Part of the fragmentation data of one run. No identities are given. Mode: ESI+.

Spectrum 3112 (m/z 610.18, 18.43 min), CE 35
```text
221.22,538
267.09,1382
281.13,909
355.11,9999
356.03,2215
370.97,629
```

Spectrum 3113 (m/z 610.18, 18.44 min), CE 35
```text
221.17,737
267.12,1784
268.12,1057
269.12,572
281.14,1157
282.22,930
355.16,9330
356.14,9999
357.02,4714
370.92,560
371.97,759
577.88,479
```

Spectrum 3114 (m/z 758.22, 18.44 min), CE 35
```text
249.01,878
265.13,808
281.17,9999
298.63,565
325.09,469
341.00,1727
355.04,576
415.10,833
428.96,2668
502.96,3940
```

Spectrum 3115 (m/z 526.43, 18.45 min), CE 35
```text
327.28,9999
509.01,5497
```

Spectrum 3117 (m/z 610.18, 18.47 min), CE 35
```text
221.16,508
267.06,1318
281.10,890
355.12,9999
356.06,2110
370.94,574
```

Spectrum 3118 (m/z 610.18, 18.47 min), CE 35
```text
221.15,710
267.06,1770
268.05,1068
269.22,623
281.15,1092
282.15,864
355.15,8866
356.07,9999
357.02,4887
370.94,634
371.98,717
577.79,510
```

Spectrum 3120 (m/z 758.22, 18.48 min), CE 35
```text
249.02,870
265.08,778
267.13,420
281.10,9999
298.68,476
327.04,403
341.01,1943
355.06,656
415.07,784
429.01,2856
502.95,4223
```

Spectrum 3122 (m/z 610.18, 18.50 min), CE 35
```text
221.17,513
267.03,1438
281.08,965
355.12,9999
356.01,2629
370.94,578
```

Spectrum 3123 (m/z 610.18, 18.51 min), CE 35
```text
221.12,594
267.15,1576
268.11,876
269.17,531
281.22,1003
282.20,737
355.30,9999
356.09,7450
357.08,4655
371.04,515
371.98,579
```

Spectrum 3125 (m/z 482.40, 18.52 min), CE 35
```text
283.14,6928
465.00,9999
```

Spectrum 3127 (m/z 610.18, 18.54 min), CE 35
```text
221.15,514
267.12,1369
281.20,1016
355.06,9999
356.05,2583
370.94,550
```

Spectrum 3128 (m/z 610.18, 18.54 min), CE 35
```text
221.15,604
267.09,1728
268.09,1055
269.07,561
281.18,975
282.14,832
355.15,9423
356.15,9999
357.08,4094
370.91,516
371.98,629
```

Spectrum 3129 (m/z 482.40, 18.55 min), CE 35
```text
283.15,8949
464.44,1316
465.21,9999
```

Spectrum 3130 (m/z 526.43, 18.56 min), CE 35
```text
327.18,9999
509.01,5063
```

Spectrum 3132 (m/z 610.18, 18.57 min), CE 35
```text
221.17,547
267.11,1313
281.15,987
355.05,9999
356.07,2505
370.97,590
```

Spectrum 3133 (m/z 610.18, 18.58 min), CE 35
```text
221.15,618
267.04,1639
268.12,1017
269.09,612
281.13,1066
282.19,774
355.14,8295
356.13,9999
357.06,4450
370.98,478
372.02,677
```

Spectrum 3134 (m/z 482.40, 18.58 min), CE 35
```text
283.19,8427
465.03,9999
```

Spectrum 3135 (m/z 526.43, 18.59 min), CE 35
```text
327.27,9999
509.02,5161
```

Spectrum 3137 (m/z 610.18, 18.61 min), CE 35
```text
221.21,574
267.09,1494
281.19,987
355.04,9999
356.04,2690
370.96,579
398.27,431
449.28,424
```

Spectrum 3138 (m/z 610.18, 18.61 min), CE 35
```text
221.14,529
267.00,1667
268.10,921
269.07,641
281.08,957
282.15,812
283.16,425
355.10,8402
356.04,9999
357.11,4736
370.95,511
371.94,660
577.95,498
```

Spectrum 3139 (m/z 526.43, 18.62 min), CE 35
```text
327.17,9999
509.08,5576
```

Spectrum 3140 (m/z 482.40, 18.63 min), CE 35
```text
283.16,7514
465.05,9999
```

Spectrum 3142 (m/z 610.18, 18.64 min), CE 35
```text
221.14,570
267.04,1451
281.15,962
355.07,9999
356.02,2851
370.94,629
398.31,459
449.27,432
```

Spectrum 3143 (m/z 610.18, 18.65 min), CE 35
```text
221.20,706
267.05,1859
268.09,1027
269.16,733
281.17,1003
282.13,731
283.13,490
355.13,9643
356.08,9999
357.06,5385
370.93,632
372.05,754
578.00,413
```

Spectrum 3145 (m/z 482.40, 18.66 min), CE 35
```text
283.14,7665
465.03,9999
```

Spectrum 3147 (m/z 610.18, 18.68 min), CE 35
```text
221.18,520
267.08,1328
281.09,895
355.12,9999
356.13,2346
370.95,599
398.21,541
449.26,469
```

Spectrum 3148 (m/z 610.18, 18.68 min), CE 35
```text
221.12,606
267.06,1660
268.07,939
269.06,606
281.11,1020
282.14,757
355.05,8022
356.06,9999
357.13,4765
370.94,556
371.94,640
577.91,551
```

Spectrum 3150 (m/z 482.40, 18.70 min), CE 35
```text
283.20,8041
465.05,9999
```

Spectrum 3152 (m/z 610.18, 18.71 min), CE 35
```text
221.12,434
267.05,1282
281.13,1019
355.06,9999
356.09,2719
370.92,650
398.30,704
449.28,650
```

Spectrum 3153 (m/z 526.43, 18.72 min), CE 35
```text
327.16,9999
508.98,5288
```

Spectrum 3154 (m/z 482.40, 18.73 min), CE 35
```text
283.20,7655
465.00,9999
```

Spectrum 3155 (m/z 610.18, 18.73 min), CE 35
```text
221.16,597
222.17,402
266.99,2077
268.04,1070
269.06,703
281.05,1080
282.17,738
355.18,9999
356.08,8769
357.04,5859
371.12,528
372.03,695
373.04,431
399.27,459
450.36,416
577.84,418
579.05,603
593.72,491
```

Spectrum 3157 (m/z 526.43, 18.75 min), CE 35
```text
327.20,9999
509.09,4812
```

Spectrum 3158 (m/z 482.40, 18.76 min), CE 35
```text
283.14,8398
464.46,1172
465.09,9999
```

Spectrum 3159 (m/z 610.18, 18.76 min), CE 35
```text
221.11,548
267.05,1461
268.15,415
281.19,987
355.11,9999
356.05,3081
371.02,583
397.29,542
398.23,973
449.26,847
578.18,486
```

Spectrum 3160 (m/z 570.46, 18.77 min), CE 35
```text
371.19,9999
541.43,409
552.62,760
553.23,2152
```

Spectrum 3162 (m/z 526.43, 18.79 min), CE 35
```text
327.22,9999
509.05,4851
```

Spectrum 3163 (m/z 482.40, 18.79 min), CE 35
```text
283.18,8324
464.36,667
465.01,9999
```

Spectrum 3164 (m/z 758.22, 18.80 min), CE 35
```text
249.01,782
265.19,804
281.09,9999
298.71,435
325.05,501
341.09,1625
355.13,778
415.06,879
428.98,2903
503.02,3982
```

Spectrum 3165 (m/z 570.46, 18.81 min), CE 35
```text
371.15,9999
553.08,2320
```

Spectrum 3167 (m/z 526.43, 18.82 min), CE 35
```text
327.19,9999
508.50,521
509.11,4582
```

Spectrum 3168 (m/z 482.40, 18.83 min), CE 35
```text
283.28,9623
464.58,1899
465.22,9999
```

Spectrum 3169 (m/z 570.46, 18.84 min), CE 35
```text
371.15,9999
541.61,423
553.17,2403
```

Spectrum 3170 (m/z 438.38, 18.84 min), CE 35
```text
239.19,2717
421.00,9999
```

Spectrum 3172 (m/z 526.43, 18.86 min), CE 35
```text
327.16,9999
509.01,5165
```

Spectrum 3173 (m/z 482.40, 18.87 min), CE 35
```text
283.21,8905
464.43,819
465.05,9999
```

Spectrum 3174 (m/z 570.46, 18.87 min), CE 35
```text
371.15,9999
553.09,2802
```

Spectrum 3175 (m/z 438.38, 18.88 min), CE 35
```text
239.11,2302
421.00,9999
```

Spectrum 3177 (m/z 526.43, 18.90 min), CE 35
```text
327.17,9999
509.09,5029
```

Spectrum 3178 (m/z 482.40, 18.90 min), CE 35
```text
283.20,8407
464.41,1044
465.15,9999
```

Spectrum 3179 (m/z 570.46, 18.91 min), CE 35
```text
371.21,9999
541.69,425
553.00,2920
```

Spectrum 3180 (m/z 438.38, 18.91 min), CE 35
```text
239.11,2729
421.00,9999
```

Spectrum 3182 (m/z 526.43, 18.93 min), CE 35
```text
327.20,9999
509.04,5380
```

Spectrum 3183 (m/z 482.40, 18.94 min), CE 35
```text
283.13,8681
464.47,1192
465.09,9999
```

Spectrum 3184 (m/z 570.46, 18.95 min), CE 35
```text
371.18,9999
553.05,2780
```

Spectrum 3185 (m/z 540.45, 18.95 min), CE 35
```text
327.16,9999
522.49,632
523.09,4160
```

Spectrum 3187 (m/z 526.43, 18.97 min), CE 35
```text
327.18,9999
509.07,5341
```

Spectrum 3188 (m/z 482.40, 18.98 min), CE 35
```text
283.16,7904
465.01,9999
```

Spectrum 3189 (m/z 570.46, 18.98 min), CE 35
```text
371.24,9999
553.25,2644
```

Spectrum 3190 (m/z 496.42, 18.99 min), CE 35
```text
283.13,8515
479.03,9999
```

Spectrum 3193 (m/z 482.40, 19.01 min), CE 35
```text
283.21,8368
464.42,615
465.17,9999
```

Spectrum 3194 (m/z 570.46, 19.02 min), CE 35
```text
371.17,9999
553.04,3278
```

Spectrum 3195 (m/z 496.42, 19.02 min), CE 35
```text
283.14,9428
479.06,9999
```

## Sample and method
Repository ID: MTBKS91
